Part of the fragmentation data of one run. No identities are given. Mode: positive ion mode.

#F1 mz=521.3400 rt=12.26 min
strong (>30%): 502.7221 503.4996
weak (<5%): 185.2011

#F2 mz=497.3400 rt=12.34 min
strong (>30%): 478.5677 479.4126
weak (<5%): 480.3300

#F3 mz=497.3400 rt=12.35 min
strong (>30%): 479.3840
medium (5-30%): 185.1306

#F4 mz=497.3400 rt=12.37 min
strong (>30%): 478.5813
medium (5-30%): 184.1048 479.3623
weak (<5%): 185.0670

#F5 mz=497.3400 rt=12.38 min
strong (>30%): 478.6652
medium (5-30%): 184.1425 479.4247
weak (<5%): 185.1199

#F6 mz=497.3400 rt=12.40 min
strong (>30%): 184.0601 478.3830 479.3313
medium (5-30%): 185.0305
weak (<5%): 479.9649

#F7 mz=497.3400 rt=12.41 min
strong (>30%): 478.5718 479.3853
medium (5-30%): 184.1092
weak (<5%): 185.0849

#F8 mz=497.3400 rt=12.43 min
strong (>30%): 184.0805 479.3403
medium (5-30%): 185.0470
weak (<5%): 258.1587 479.9896

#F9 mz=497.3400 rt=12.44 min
strong (>30%): 184.0996 479.3668
medium (5-30%): 185.0701
weak (<5%): 480.0905

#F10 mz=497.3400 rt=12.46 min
strong (>30%): 184.0799 479.3463
medium (5-30%): 185.0817
weak (<5%): 258.1951 480.0063

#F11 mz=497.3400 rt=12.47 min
strong (>30%): 478.6572
medium (5-30%): 184.1112 479.4253
weak (<5%): 185.1036

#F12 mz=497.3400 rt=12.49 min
strong (>30%): 184.0719 479.3420
medium (5-30%): 185.0360
weak (<5%): 480.1294

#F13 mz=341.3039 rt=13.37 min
strong (>30%): 111.1520 137.1526 249.2994 267.3260 309.3319
medium (5-30%): 103.1328 117.1086 121.1131 151.1503 153.1497 165.2096 173.1961 179.2309 193.1864 201.1801 215.2351 227.2066 229.2864 277.3180 291.3268 295.2784 323.2669 336.2842
weak (<5%): 191.2016 195.2349 199.2411 209.2128 223.2035 268.0494 296.3532 297.2493 298.2253

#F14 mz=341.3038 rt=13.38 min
strong (>30%): 109.1283 123.1566 137.1664 309.3469
medium (5-30%): 103.1181 117.1089 135.1392 149.1724 151.1494 153.1791 159.2067 163.1984 179.2265 187.1342 191.2176 193.2117 201.2235 215.2416 229.2572 247.2977 277.3110 291.3011 295.2504 296.2454 297.3249 323.3440 336.2792
weak (<5%): 145.1321 181.1410 195.2171 199.2475 205.2570 227.2563 298.2482 305.3268 324.8925

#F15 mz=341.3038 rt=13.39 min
strong (>30%): 109.1281 111.1259 123.1564 137.1593 309.3754
medium (5-30%): 103.1381 107.1275 125.1652 135.1182 139.1691 145.1611 149.1731 153.1487 167.1926 173.1529 187.1619 191.1896 193.1776 201.1724 207.2510 215.2361 229.2694 277.3086 291.3421 295.3193 298.2789 323.3651 325.1464
weak (<5%): 131.1346 159.1393 199.1894 205.2480 227.2291 259.2789 296.3188 336.2960

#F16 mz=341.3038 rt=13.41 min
strong (>30%): 123.1425 137.1572 151.1755 309.3561
medium (5-30%): 117.1330 125.1659 135.1726 139.1243 149.1572 153.1921 159.1761 165.2121 173.1836 179.1989 187.1943 201.1658 205.2364 207.1971 215.1968 265.3121 277.3102 291.3476 295.2542 298.2694 323.3548 336.3040
weak (<5%): 95.1255 141.1863 145.1789 181.2258 209.2594 227.2362 259.2904 296.2281 297.1581

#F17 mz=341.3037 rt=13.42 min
strong (>30%): 285.3250
medium (5-30%): 109.1311 123.1348 137.1080 151.1379 215.1815 267.3306 309.3069 323.2967
weak (<5%): 103.0815 125.1157 139.1398 149.1491 153.1701 165.1691 167.1920 173.1266 179.1979 187.1158 193.1771 201.2004 229.2120 247.2781 285.9616

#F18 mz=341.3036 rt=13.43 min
strong (>30%): 285.3431
medium (5-30%): 109.1189 111.1245 123.1505 137.1435 151.1209 249.3098 267.3079 309.2874
weak (<5%): 103.0892 121.1199 125.1505 139.1572 153.1884 165.1800 173.1528 179.1643 187.1271 201.2048 215.1617 229.2864 247.2822 265.2712 277.3021 323.3565

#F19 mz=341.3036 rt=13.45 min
strong (>30%): 109.1266 111.1452 123.1594 137.1465 309.3771
medium (5-30%): 97.1333 135.1684 145.1596 149.1675 153.1629 159.1200 165.1782 167.1264 179.1692 187.1326 193.1918 201.1777 215.2121 229.1888 247.3022 265.3241 277.2635 291.3611 295.2515 323.3589
weak (<5%): 113.0652 163.1547 171.2132 181.0852 185.1737 191.2240 199.1736 209.1679 296.2575 298.2841 336.2607

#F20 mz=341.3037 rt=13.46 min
strong (>30%): 109.1342 111.1499 123.1556 137.1765 309.3502
medium (5-30%): 103.1086 139.1441 149.1579 151.1941 159.1817 165.2098 167.1618 173.1351 179.1823 187.1116 201.1801 207.2058 215.2240 229.2607 277.3136 291.3489 295.3280 297.2662 323.3743
weak (<5%): 181.1952 185.2069 195.2275 227.2785 268.1205 296.2869 324.2830 336.3424

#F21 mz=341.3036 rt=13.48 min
strong (>30%): 109.1474 111.1454 123.1219 137.1685 249.2771 267.3289 309.3059
medium (5-30%): 117.1376 125.1617 139.1471 145.1535 159.1417 163.1839 165.1885 173.1557 177.2283 179.2276 187.1593 193.1846 201.2548 215.2404 229.2332 243.2971 247.3027 265.2553 291.3530 295.0614 298.3039 323.3607
weak (<5%): 181.0980 185.1371 191.1734 207.2609 296.2415 297.2478 336.3026

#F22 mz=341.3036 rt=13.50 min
strong (>30%): 285.3248
medium (5-30%): 109.1372 111.1276 123.1250 137.1192 151.1188 249.3042 267.3125 277.2467 309.3231
weak (<5%): 103.1030 125.0986 139.1161 153.1633 165.1721 167.2191 173.1055 177.2273 179.1617 187.0995 193.1482 201.1956 215.1686 229.1652 265.2914 295.2225 323.3409

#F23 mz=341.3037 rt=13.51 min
strong (>30%): 285.3331
medium (5-30%): 109.1203 111.1365 123.1397 137.1376 151.1452 249.2941 267.3244 309.3124 323.3304
weak (<5%): 103.1046 125.1105 149.1523 153.1719 165.1265 167.1110 173.1209 179.2032 187.0685 193.2456 201.1113 215.2152 229.1446 277.2649 285.9796 291.2716 295.2872

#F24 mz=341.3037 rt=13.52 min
strong (>30%): 109.1481 123.1629 137.1515 267.3142 309.3561
medium (5-30%): 107.1230 117.1321 121.1576 125.1495 135.1462 139.1779 149.1901 151.1845 165.1566 167.1710 173.1389 177.1865 179.2198 187.1238 191.2310 193.1779 201.1869 215.2129 265.3047 277.3146 291.3586 295.2491 336.2811
weak (<5%): 163.1696 199.0653 207.2188 227.1443 257.2967 286.1183 296.2353 298.1691

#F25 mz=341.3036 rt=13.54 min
strong (>30%): 123.1414 137.1693 249.3082 267.3111 309.3793
medium (5-30%): 103.1001 121.1472 131.0790 135.1270 139.1748 151.1591 153.1345 159.1973 163.2130 165.1606 167.1785 173.0720 177.2263 179.1828 187.2073 193.2093 201.1373 243.2377 265.3286 277.3179 291.3180 295.2884 298.1647 323.3678 336.3510
weak (<5%): 181.1709 205.2156 207.2104 227.2323 297.3070 299.3463

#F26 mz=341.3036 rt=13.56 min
strong (>30%): 111.1127 123.1132 137.1338 249.2785 267.2873 309.2740 323.3319
medium (5-30%): 103.0941 117.1006 121.1612 125.1042 131.0977 135.0874 139.1030 145.1793 149.1810 151.1523 153.1414 159.1909 163.1788 165.1519 167.1357 173.1624 181.2284 187.0877 193.1782 201.1073 207.1753 215.1979 227.2690 229.2331 243.1721 265.2972 277.2696 291.2804 295.2272

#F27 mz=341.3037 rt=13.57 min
strong (>30%): 285.3456
medium (5-30%): 109.1308 111.1429 123.1198 137.1349 249.2734 267.3105 277.2809 309.3244
weak (<5%): 103.0896 125.1169 135.1366 139.1827 149.1471 153.1430 163.1463 165.1461 173.0773 187.0908 193.1592 201.2469 215.1855 229.1888 243.2411 265.2777 285.9846 323.3351

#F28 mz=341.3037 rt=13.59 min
strong (>30%): 285.3406
medium (5-30%): 109.1238 111.1453 123.1394 137.1566 151.1246 249.2894 309.3195
weak (<5%): 125.1616 135.1375 139.0692 149.1526 165.1246 173.1136 187.1676 201.0956 215.1928 229.1993 243.2108 277.2758 323.2849

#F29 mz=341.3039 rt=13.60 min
strong (>30%): 151.1740 309.3723 323.3592
medium (5-30%): 117.1098 121.1524 131.1648 135.1688 139.1414 173.1363 177.1991 179.1646 187.1950 199.1737 201.1702 205.2531 207.2380 215.2608 227.2407 229.2517 243.2882 295.2748 297.3463 298.3030 336.3979
weak (<5%): 209.1450 237.2540

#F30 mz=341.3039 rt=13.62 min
strong (>30%): 123.1476 137.1617 151.1573 215.2229 249.2825 277.2873 309.3178 323.3599
medium (5-30%): 103.1267 107.0876 117.0966 121.1302 131.0947 135.1769 139.1818 149.1459 153.1830 159.2058 165.1666 167.1697 173.1362 177.2018 179.2314 181.2054 187.1540 191.1866 193.1898 201.1372 227.1686 229.2688 243.2578 247.2773 291.3407 295.1794 297.3249 336.3413

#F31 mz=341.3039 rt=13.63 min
strong (>30%): 285.3491
medium (5-30%): 109.1304 123.1503 137.1703 151.1703 267.3244 277.3149 309.2891 323.2767
weak (<5%): 125.1454 135.1153 153.1024 167.1052 173.1630 187.1300 201.1791 215.1872 229.2259 247.2480 265.3242 291.2956

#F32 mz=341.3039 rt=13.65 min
strong (>30%): 285.3497
medium (5-30%): 109.1152 111.1356 123.1082 137.0991 151.1393 215.2024 249.2709 267.2783 277.2455 309.3209 323.3581
weak (<5%): 103.0896 125.1140 159.1214 165.1362 167.1738 173.1659 179.1175 187.0923 193.1501 201.1341 229.2100 243.2780 265.2646 291.2783

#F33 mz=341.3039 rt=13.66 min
strong (>30%): 285.3412
medium (5-30%): 109.1300 123.1456 137.1233 151.1443 267.2913 277.2642 309.2765 323.3310
weak (<5%): 103.1359 121.1373 139.1061 149.1296 153.1257 165.1238 167.1499 173.1156 179.1870 187.1485 193.2128 201.1487 215.1758 229.1909 243.2539 265.3048 291.3225

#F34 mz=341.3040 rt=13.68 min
strong (>30%): 109.1338 123.1355 137.1377 249.2971 267.3369 309.3391
medium (5-30%): 97.1103 103.1152 121.1442 125.1666 131.1430 135.1380 145.1093 149.1253 151.1821 163.1870 165.1731 167.1994 173.2165 179.2050 187.1289 201.2062 215.1891 227.1772 229.2847 243.1773 247.2252 265.3337 277.2766 291.3151 295.3138 323.3493
weak (<5%): 159.2033 207.2635 298.2833 309.9879

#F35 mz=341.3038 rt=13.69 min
strong (>30%): 109.1406 111.1399 123.1350 137.1636 277.3192 309.3305 323.3747
medium (5-30%): 117.1118 139.1279 149.1416 151.1802 163.1630 165.1906 173.1148 177.2022 179.2301 181.1909 187.1633 193.1882 201.1857 207.1833 227.2289 229.2493 243.2973 291.3430 295.3100 296.2706 298.1913 336.2673
weak (<5%): 195.2356 205.2040 223.2596 241.1751 254.2379 297.3094 309.9900

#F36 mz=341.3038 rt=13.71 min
strong (>30%): 123.1552 137.1811 151.1738 309.3555
medium (5-30%): 139.1563 145.1746 153.1347 159.1823 167.2139 173.1680 177.1806 179.2070 187.1458 191.1052 201.2358 207.1880 215.2142 227.2249 229.2830 243.3025 277.3166 291.3633 298.2219 323.3561 336.2791
weak (<5%): 155.2032 271.2470 281.1616

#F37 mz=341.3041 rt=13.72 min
strong (>30%): 109.1413 123.1467 137.1371 267.3264 277.2982 309.3378 323.3599
medium (5-30%): 121.1295 125.1478 131.1136 135.1346 139.1614 149.1630 151.1446 153.1902 159.1752 163.0721 165.1953 173.1136 177.2175 187.0711 193.1873 201.1154 215.2126 227.1511 229.2913 243.3046 265.3014 291.3138 296.3401
weak (<5%): 145.1553 181.1852 209.2151 295.3674 298.1501 336.3013

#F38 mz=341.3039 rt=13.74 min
strong (>30%): 285.3202
medium (5-30%): 109.1033 123.1301 137.1389 151.1260 249.3083 267.2770 277.2706 309.3372 323.2872
weak (<5%): 103.1254 117.1583 125.1409 135.1173 153.1603 165.1545 167.2177 173.1938 179.1863 187.1043 193.1631 201.1135 215.1888 229.2867 291.3331

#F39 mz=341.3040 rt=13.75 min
strong (>30%): 109.1269 123.1470 137.1428 249.2932 267.3150 277.2790 309.3194 323.3031
medium (5-30%): 117.1166 125.1464 135.1364 139.1609 145.1150 149.1918 159.1735 165.1850 167.1881 173.1950 179.2086 187.1345 191.2346 193.1331 201.1227 209.1809 215.2398 229.2259 247.3073 291.2442 295.3279 296.3063 336.2312
weak (<5%): 181.1788 199.2111 241.2658 281.3213 297.2660

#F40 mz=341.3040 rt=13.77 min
strong (>30%): 109.1477 111.1517 123.1555 137.1638 309.3607 323.3513
medium (5-30%): 117.1277 125.1550 131.1189 135.1729 139.1689 159.1173 163.1299 165.1694 167.1935 173.1375 177.1524 179.1865 185.1888 187.1082 207.1851 215.2000 229.1942 243.2368 277.2979 286.0285 291.2641 295.2381 298.2831 336.3667
weak (<5%): 145.1895 191.1613 195.1616 227.1758 283.2685 308.2403

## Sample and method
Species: Homo sapiens
Acquired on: LTQ Orbitrap Velos (Thermo Scientific)
Material: maternal plasma
Dataset: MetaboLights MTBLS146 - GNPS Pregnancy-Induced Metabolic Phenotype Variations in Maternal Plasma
